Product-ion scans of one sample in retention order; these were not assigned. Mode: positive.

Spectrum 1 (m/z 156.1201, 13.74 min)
[105.0729,100]
[133.1042,38]
[77.0416,10]
[93.0366,5]
[113.9635,3]
[72.9370,3]
[87.0621,3]
[121.0679,3]
[123.0835,2]
[132.9755,2]
[114.9670,2]

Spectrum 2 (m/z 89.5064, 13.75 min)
[87.0039,100]
[72.9371,47]
[72.0807,23]
[55.9346,12]
[71.9293,5]
[77.9987,4]
[72.0444,4]
[74.9976,3]
[84.0025,2]
[79.0114,2]
[71.9404,2]

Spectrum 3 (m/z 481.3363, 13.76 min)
[184.0731,100]
[481.3375,53]
[86.0963,13]
[185.0768,5]
[422.2639,4]
[61.0398,4]
[104.1069,4]
[87.0997,4]
[313.2726,3]
[125.0000,3]
[95.0854,2]
[57.0700,2]
[71.0854,2]
[81.0697,2]

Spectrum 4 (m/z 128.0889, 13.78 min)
[77.0416,100]
[105.0729,97]
[93.0365,33]
[81.0001,15]
[62.9898,12]
[128.0886,8]
[82.0651,7]
[96.9951,6]
[59.0313,6]
[75.0259,5]
[79.0208,5]
[123.0834,4]
[61.0106,3]
[95.0521,3]

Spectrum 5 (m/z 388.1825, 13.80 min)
[105.0698,100]
[106.0731,57]
[184.0731,56]
[71.0855,5]
[57.0701,5]
[95.0853,5]
[69.0699,4]
[104.1070,4]
[81.0698,4]
[109.1010,3]
[85.1011,3]
[185.0767,2]
[86.0963,2]
[67.0542,2]

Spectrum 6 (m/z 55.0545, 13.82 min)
[55.0545,100]
[53.0389,36]
[53.0025,20]
[52.2590,2]

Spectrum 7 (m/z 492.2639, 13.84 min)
[184.0730,100]
[86.0963,20]
[433.2703,7]
[185.0767,6]
[124.9996,5]
[163.0152,3]
[95.0854,3]
[104.1067,3]
[81.0699,2]

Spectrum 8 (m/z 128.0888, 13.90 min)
[77.0416,100]
[105.0729,97]
[93.0365,34]
[81.0001,14]
[62.9898,11]
[128.0890,9]
[75.0259,6]
[59.0313,6]
[96.9951,5]
[79.0209,5]
[100.0577,4]
[123.0833,3]
[61.0106,3]
[95.0521,3]

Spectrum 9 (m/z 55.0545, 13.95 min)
[55.0545,100]
[53.0389,38]
[53.0025,18]

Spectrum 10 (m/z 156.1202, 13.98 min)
[105.0729,100]
[133.1041,33]
[77.0417,10]
[93.0366,6]
[123.0834,4]
[121.0678,2]
[87.0622,2]
[59.0313,2]

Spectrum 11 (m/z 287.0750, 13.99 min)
[287.0754,100]
[202.0578,32]
[201.0541,16]
[135.0438,4]
[112.0756,3]
[259.0805,2]
[136.0476,2]
[156.0377,2]
[203.9946,1]
[81.0703,1]

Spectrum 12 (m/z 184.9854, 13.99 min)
[120.9646,100]
[87.0994,62]
[143.9807,49]
[124.9997,13]
[126.0027,13]
[161.9699,12]
[87.0948,11]
[61.0843,9]
[166.7960,9]
[116.9713,8]
[147.0467,8]

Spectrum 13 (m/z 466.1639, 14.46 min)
[430.1877,100]
[358.2343,97]
[184.0732,65]
[408.2061,61]
[372.2284,39]
[394.2105,35]
[466.1675,31]
[366.1951,11]
[277.2152,6]
[336.2524,5]
[60.0444,4]
[92.0783,4]
[69.0699,4]
[97.1016,4]

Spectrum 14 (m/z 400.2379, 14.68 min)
[362.2657,100]
[340.2840,41]
[184.0731,33]
[400.2427,11]
[364.2718,9]
[298.2737,6]
[57.0701,4]
[71.0855,3]
[83.0853,3]
[95.0854,3]
[97.1014,3]
[60.0446,3]
[185.0779,3]
[149.8164,2]

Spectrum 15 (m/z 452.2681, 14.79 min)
[334.3095,100]
[406.2627,72]
[380.3152,45]
[452.2678,37]
[184.0732,31]
[370.2864,24]
[86.0966,4]
[416.2907,4]
[262.2549,4]
[406.4680,4]
[81.0696,3]
[151.8732,3]

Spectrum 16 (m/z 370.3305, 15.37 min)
[324.3255,100]
[184.0731,31]
[370.3305,25]
[185.0762,6]
[57.0702,5]
[71.0855,3]
[95.0855,3]
[85.1009,2]

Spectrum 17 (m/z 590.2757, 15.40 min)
[184.0731,100]
[104.1068,41]
[590.2773,16]
[86.0964,5]
[518.3231,4]
[572.2654,4]
[334.2508,2]

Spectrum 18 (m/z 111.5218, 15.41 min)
[97.0094,100]
[88.0041,81]
[98.0071,79]
[89.0018,56]
[106.0147,15]
[107.0124,11]
[109.0276,8]
[57.9350,6]
[70.0651,4]
[78.9985,3]
[71.0603,2]

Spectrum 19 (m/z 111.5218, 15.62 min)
[97.0095,100]
[88.0041,72]
[98.0072,64]
[89.0018,50]
[107.0124,11]
[106.0146,10]
[109.0276,6]
[70.0652,5]
[57.9352,3]
[71.0605,2]

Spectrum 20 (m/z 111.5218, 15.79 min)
[97.0094,100]
[98.0071,84]
[88.0041,83]
[89.0018,59]
[106.0146,12]
[107.0123,7]
[109.0274,7]
[57.9350,4]
[78.9986,4]
[70.0651,3]
[59.9305,3]

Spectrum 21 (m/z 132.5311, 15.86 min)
[98.0071,100]
[89.0018,84]
[117.9595,20]
[107.0124,17]
[97.0095,10]
[118.9671,7]
[119.0306,6]
[110.0254,5]
[86.0962,4]
[88.0040,4]
[79.9964,2]
[101.0106,2]
[100.0137,2]
[80.9524,2]

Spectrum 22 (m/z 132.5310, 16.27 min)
[98.0071,100]
[89.0018,69]
[117.9592,18]
[107.0124,15]
[97.0094,7]
[88.0040,7]
[79.9964,5]
[118.9671,5]
[86.0961,4]
[110.0250,4]
[115.9642,3]
[119.0307,3]
[100.0142,2]

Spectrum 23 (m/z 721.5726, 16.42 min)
[184.0731,100]
[721.5800,84]
[337.2337,19]
[185.0760,8]
[104.1069,6]
[186.0780,5]
[86.0965,4]
[685.4659,4]
[621.0195,3]
[108.8696,3]

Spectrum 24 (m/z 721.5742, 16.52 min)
[184.0731,100]
[337.2339,18]
[185.0764,13]
[86.0963,4]
[703.5584,4]
[594.9226,3]
[104.1066,3]

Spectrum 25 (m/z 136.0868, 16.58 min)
[91.0543,100]

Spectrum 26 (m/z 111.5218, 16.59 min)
[97.0094,100]
[98.0071,62]
[88.0041,59]
[89.0017,34]
[106.0147,17]
[107.0124,14]
[109.0277,4]
[57.9350,4]
[78.9987,2]

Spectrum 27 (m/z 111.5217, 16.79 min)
[97.0094,100]
[88.0041,90]
[98.0071,79]
[89.0018,66]
[106.0146,15]
[107.0125,13]
[109.0276,7]
[57.9350,4]
[78.9986,3]

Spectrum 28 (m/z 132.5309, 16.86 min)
[98.0071,100]
[89.0018,81]
[117.9596,19]
[107.0126,17]
[97.0095,10]
[119.0307,8]
[110.0253,8]
[118.9670,6]
[86.0962,6]
[88.0042,6]
[62.9290,3]
[79.9962,3]
[73.0291,3]
[115.8668,3]

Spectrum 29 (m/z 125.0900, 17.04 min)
[125.0907,100]
[98.9841,78]
[116.9718,16]
[84.0443,14]
[111.9372,5]
[82.9200,4]

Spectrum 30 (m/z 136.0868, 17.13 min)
[68.0380,100]

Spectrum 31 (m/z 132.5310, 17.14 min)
[98.0072,100]
[89.0019,82]
[117.9596,21]
[97.0095,11]
[107.0124,11]
[110.0257,7]
[100.0141,7]
[86.0964,6]
[88.0044,6]
[79.9965,4]
[88.0213,3]
[118.9677,3]
[101.0107,3]

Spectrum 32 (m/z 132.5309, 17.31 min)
[98.0071,100]
[89.0018,98]
[117.9594,19]
[97.0096,18]
[107.0125,13]
[110.0251,10]
[118.9670,8]
[86.0960,6]
[88.0043,6]
[79.9967,5]
[100.0139,4]
[105.0693,4]

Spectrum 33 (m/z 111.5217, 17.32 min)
[97.0095,100]
[88.0041,81]
[98.0071,74]
[89.0018,57]
[106.0147,12]
[107.0121,9]
[109.0277,6]
[78.9987,3]
[57.9349,3]

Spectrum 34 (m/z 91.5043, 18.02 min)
[62.9819,100]
[52.0185,99]
[89.0018,42]
[59.9305,22]
[65.0261,7]
[50.0154,7]
[56.9648,4]
[79.9961,4]

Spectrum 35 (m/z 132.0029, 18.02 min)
[88.0041,100]
[97.0094,98]
[89.0017,64]
[98.0070,64]
[115.9639,24]
[62.9292,18]
[121.9659,16]
[117.9593,13]
[106.0146,9]
[107.0123,7]
[109.0277,7]
[116.9720,7]
[78.9985,5]
[90.9764,5]

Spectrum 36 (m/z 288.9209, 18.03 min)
[90.9765,100]
[220.9341,34]
[265.9296,6]
[184.0732,6]
[158.0388,6]
[268.1481,5]
[237.9076,5]
[104.1068,4]
[167.0443,4]
[277.1536,4]

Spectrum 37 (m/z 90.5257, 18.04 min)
[88.0041,100]
[57.9350,65]
[56.9651,57]
[72.0808,30]
[50.0155,18]
[72.9371,13]
[84.9453,10]
[74.9371,10]
[62.9979,7]

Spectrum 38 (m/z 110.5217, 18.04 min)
[87.0039,100]
[97.0094,53]
[88.0041,33]
[96.0092,26]
[106.0148,8]
[72.9370,4]
[77.9984,4]
[90.9476,3]
[108.0274,2]

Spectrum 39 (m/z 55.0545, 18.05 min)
[55.0545,100]
[53.0389,33]
[53.0025,17]

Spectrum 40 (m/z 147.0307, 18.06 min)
[124.0147,100]
[123.9642,50]
[142.0253,16]
[128.9505,9]
[64.9273,8]
[147.0307,5]
[97.0075,3]
[122.0191,3]
[105.9534,2]
[55.9346,2]

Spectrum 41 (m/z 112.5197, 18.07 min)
[98.0071,100]
[89.0018,67]
[70.9418,57]
[71.9292,51]
[88.9522,35]
[70.9578,35]
[71.9402,34]
[99.0057,21]
[88.9682,20]
[90.0005,17]
[107.0124,13]
[106.9628,9]
[72.9371,9]
[55.9347,9]

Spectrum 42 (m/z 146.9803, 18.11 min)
[124.0148,100]
[123.9643,33]
[142.0254,18]
[128.9507,12]
[64.9273,5]
[122.0192,4]
[97.0075,4]
[55.9347,3]
[146.9792,2]
[88.9685,2]

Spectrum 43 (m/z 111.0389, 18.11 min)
[97.0094,100]
[88.0041,71]
[87.0040,18]
[106.0147,12]
[96.0091,6]
[109.0274,3]
[57.9350,3]
[78.9987,2]

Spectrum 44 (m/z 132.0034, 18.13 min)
[72.9370,100]
[90.9475,64]
[113.9635,61]
[122.0190,39]
[97.0094,34]
[90.9031,29]
[88.0041,26]
[99.0031,21]
[108.9581,19]
[98.0071,19]
[89.0018,17]
[115.9636,8]
[86.0961,6]
[108.9138,5]

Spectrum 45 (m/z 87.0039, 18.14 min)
[72.9371,100]
[87.0039,39]
[69.0698,12]
[85.0068,7]
[72.0444,5]
[69.0335,4]
[71.9293,4]
[59.0493,3]

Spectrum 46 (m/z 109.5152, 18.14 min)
[87.0039,100]
[96.0091,15]
[77.9985,6]
[86.0063,4]
[90.9475,3]
[72.9370,3]

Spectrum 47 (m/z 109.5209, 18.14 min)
[87.0039,100]
[96.0092,27]
[77.9984,4]
[72.9370,4]
[86.0062,4]
[90.9475,3]

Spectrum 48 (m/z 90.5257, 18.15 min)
[56.9650,100]
[72.0807,45]
[88.0042,27]
[72.9371,25]
[57.9350,16]
[50.0154,8]
[65.0386,5]
[79.0175,5]
[88.0224,5]
[77.0126,4]
[64.0182,4]
[55.0495,3]

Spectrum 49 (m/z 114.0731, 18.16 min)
[72.9371,100]
[90.9475,39]
[108.9581,5]

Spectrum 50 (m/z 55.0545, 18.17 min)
[55.0545,100]
[53.0389,42]
[53.0025,18]
[51.0234,3]
[53.3035,1]

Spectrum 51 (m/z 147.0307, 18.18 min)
[124.0147,100]
[123.9642,26]
[128.9505,17]
[142.0253,17]
[147.0307,4]
[64.9273,4]
[122.0188,4]
[55.9346,4]
[97.0073,3]
[88.9683,3]

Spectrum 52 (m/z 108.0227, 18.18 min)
[85.0067,100]
[94.0120,27]
[81.0445,20]
[106.0301,11]
[68.9427,6]
[88.0043,3]
[80.0490,3]
[71.9293,2]

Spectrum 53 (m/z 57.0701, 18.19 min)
[53.0025,100]

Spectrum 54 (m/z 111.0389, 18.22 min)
[97.0094,100]
[88.0041,84]
[87.0039,23]
[106.0147,14]
[96.0093,6]
[109.0275,4]
[78.9984,4]
[57.9349,3]

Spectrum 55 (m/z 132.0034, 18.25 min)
[72.9370,100]
[90.9475,67]
[113.9635,57]
[122.0190,25]
[108.9581,17]
[99.0031,13]
[90.9031,13]
[97.0092,10]
[88.0041,9]
[98.0070,6]
[86.0962,5]
[89.0018,5]
[115.9637,2]

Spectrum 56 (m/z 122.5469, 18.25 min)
[100.0242,100]
[118.0347,55]
[79.0177,29]
[88.0230,28]
[56.9650,18]
[82.0136,12]
[72.9370,9]
[90.9475,7]
[58.9979,6]
[77.0082,5]
[79.0542,5]
[95.0486,4]
[105.0332,3]
[97.0076,3]

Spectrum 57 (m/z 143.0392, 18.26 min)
[120.0234,100]
[97.0075,17]
[114.9658,11]
[72.9370,11]
[79.0178,11]
[119.9679,9]
[118.9673,9]
[88.0230,9]
[132.9756,7]
[90.9477,7]
[113.9634,5]
[73.9374,5]
[102.0129,5]
[56.9424,4]

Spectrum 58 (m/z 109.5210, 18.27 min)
[87.0039,100]
[96.0092,30]
[72.9369,4]
[77.9986,4]
[86.0063,3]
[90.9477,2]

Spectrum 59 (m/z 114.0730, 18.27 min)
[72.9371,100]
[90.9476,38]
[108.9582,6]

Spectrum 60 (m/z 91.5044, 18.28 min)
[52.0185,100]
[65.0261,10]
[56.9651,9]
[89.0018,9]
[50.0154,6]
[72.9371,6]
[59.9305,5]
[65.0388,5]
[66.0213,4]
[64.0185,2]

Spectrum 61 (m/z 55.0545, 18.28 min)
[55.0545,100]
[53.0389,36]
[53.0025,15]
[51.0235,2]
[50.0648,1]

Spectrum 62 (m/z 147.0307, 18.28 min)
[124.0148,100]
[128.9506,30]
[123.9643,29]
[142.0254,18]
[55.9346,7]
[147.0308,5]
[88.9683,4]
[64.9273,4]
[97.0075,4]
[122.0192,3]

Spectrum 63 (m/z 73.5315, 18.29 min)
[55.0545,100]
[59.5213,7]
[56.0578,5]
[53.0389,4]
[68.5265,4]
[71.0291,3]
[56.0497,3]

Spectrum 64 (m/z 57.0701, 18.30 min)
[53.0025,100]

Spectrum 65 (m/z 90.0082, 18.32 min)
[87.0039,100]
[56.9650,52]
[72.9370,49]
[72.0807,30]
[88.0041,12]
[55.9347,11]
[71.9292,10]
[88.0232,5]
[77.9986,5]
[57.9350,4]
[79.0177,3]

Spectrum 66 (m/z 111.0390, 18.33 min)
[97.0094,100]
[88.0041,91]
[87.0039,23]
[106.0146,12]
[109.0278,5]
[96.0094,4]
[57.9350,3]

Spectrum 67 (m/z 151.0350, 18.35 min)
[128.0191,100]
[148.9766,42]
[100.0241,32]
[105.0029,28]
[68.9426,24]
[146.0296,21]
[118.0348,19]
[68.9625,14]
[118.9429,12]
[123.0138,10]
[130.9660,9]
[125.9610,9]
[110.0084,8]
[109.9892,8]

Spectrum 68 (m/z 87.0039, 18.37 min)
[72.9371,100]
[87.0040,41]
[69.0699,13]
[55.9347,8]
[70.0651,5]
[72.0444,5]
[59.0493,3]

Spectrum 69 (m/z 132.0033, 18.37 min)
[72.9370,100]
[90.9475,65]
[113.9635,59]
[122.0191,19]
[108.9581,17]
[90.9031,12]
[99.0031,10]
[97.0093,7]
[86.0962,5]
[88.0040,4]
[98.0071,3]
[89.0018,3]
[108.9136,2]

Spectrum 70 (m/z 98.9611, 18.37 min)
[87.0039,100]
[97.0095,28]
[96.0092,27]
[88.0040,21]
[72.9371,14]
[90.9477,11]
[56.9650,9]
[57.9350,9]
[56.9423,4]
[55.9347,4]
[70.8783,4]

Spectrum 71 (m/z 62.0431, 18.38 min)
[62.0431,100]
[59.5214,12]
[52.0256,4]

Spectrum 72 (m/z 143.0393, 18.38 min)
[120.0234,100]
[97.0075,20]
[79.0178,14]
[88.0230,13]
[114.9669,9]
[118.9672,9]
[119.9677,7]
[72.9371,7]
[132.9755,5]
[90.9475,5]
[102.0125,4]
[73.9374,4]
[113.9633,3]
[78.9969,3]

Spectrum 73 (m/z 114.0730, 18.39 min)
[72.9371,100]
[90.9476,39]
[108.9582,5]

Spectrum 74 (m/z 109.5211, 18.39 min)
[87.0039,100]
[96.0092,28]
[77.9984,4]
[72.9370,3]
[86.0061,3]
[90.9476,2]

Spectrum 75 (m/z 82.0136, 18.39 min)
[56.9650,100]
[71.0291,76]
[80.0343,38]
[58.9980,13]
[77.0082,12]
[82.0137,4]
[53.0024,4]
[79.0178,4]
[62.0240,4]
[74.9749,2]

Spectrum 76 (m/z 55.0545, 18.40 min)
[55.0545,100]
[53.0389,37]
[53.0025,23]
[51.0232,1]

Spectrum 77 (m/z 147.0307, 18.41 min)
[124.0148,100]
[128.9506,47]
[123.9643,35]
[142.0253,17]
[55.9347,10]
[88.9684,7]
[64.9274,6]
[147.0307,5]
[122.0192,5]
[97.0075,4]
[70.9578,3]
[105.9542,2]

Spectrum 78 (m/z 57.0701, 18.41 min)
[53.0025,100]

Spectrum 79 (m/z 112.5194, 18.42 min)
[70.9418,100]
[71.9402,76]
[71.9292,64]
[88.9522,54]
[70.9578,32]
[98.0071,26]
[89.0017,24]
[88.9683,22]
[89.9507,18]
[106.9627,15]
[72.9371,8]
[70.0287,8]
[99.0057,8]
[55.9347,7]

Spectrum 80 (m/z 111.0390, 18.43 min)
[97.0094,100]
[88.0041,84]
[87.0039,19]
[106.0147,9]
[109.0277,6]
[96.0090,4]
[78.9988,3]
[57.9350,3]
[83.0490,3]
[55.0545,2]
[77.0126,2]
[69.9339,2]

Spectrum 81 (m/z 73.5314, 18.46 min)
[55.0545,100]
[68.5264,7]
[59.5213,6]
[56.0579,6]
[71.0291,4]
[53.0389,3]
[56.0497,2]

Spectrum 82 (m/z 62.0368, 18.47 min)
[62.0369,100]
[59.5213,18]
[54.3850,5]
[51.7224,5]

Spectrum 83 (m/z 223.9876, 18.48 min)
[199.0441,100]
[156.9972,84]
[200.9720,44]
[201.0596,38]
[139.9822,34]
[116.9662,31]
[155.9743,27]
[159.9689,27]
[177.9563,24]
[142.9819,21]
[197.0286,19]
[156.9825,17]
[141.9586,14]
[159.0129,12]

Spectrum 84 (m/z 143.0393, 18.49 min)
[120.0234,100]
[97.0075,20]
[118.9675,7]
[132.9758,6]
[114.9662,5]
[72.9371,5]
[90.9475,5]
[73.9374,5]
[119.9681,4]
[78.9969,4]
[56.9425,4]
[102.0128,3]
[113.9634,3]
[91.9479,3]

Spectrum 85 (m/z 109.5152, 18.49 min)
[87.0039,100]
[96.0091,22]
[77.9985,6]
[86.0062,4]
[72.9369,3]
[90.9474,3]

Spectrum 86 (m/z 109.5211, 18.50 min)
[87.0039,100]
[96.0091,28]
[77.9985,4]
[86.0063,3]
[72.9370,3]
[90.9475,3]

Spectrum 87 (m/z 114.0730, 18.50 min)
[72.9371,100]
[90.9475,42]
[108.9581,6]
[91.0572,2]

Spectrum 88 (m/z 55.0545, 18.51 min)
[55.0545,100]
[53.0389,37]
[53.0025,17]
[51.0234,2]
[51.0078,1]

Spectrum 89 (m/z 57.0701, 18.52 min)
[53.0025,100]

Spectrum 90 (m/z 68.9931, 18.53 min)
[53.0025,100]
[66.2016,20]
[51.2535,20]

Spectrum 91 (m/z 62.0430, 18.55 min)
[62.0432,100]
[59.5213,10]
[55.6805,3]

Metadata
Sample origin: Homo sapiens
Method: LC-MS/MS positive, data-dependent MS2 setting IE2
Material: serum
Dataset: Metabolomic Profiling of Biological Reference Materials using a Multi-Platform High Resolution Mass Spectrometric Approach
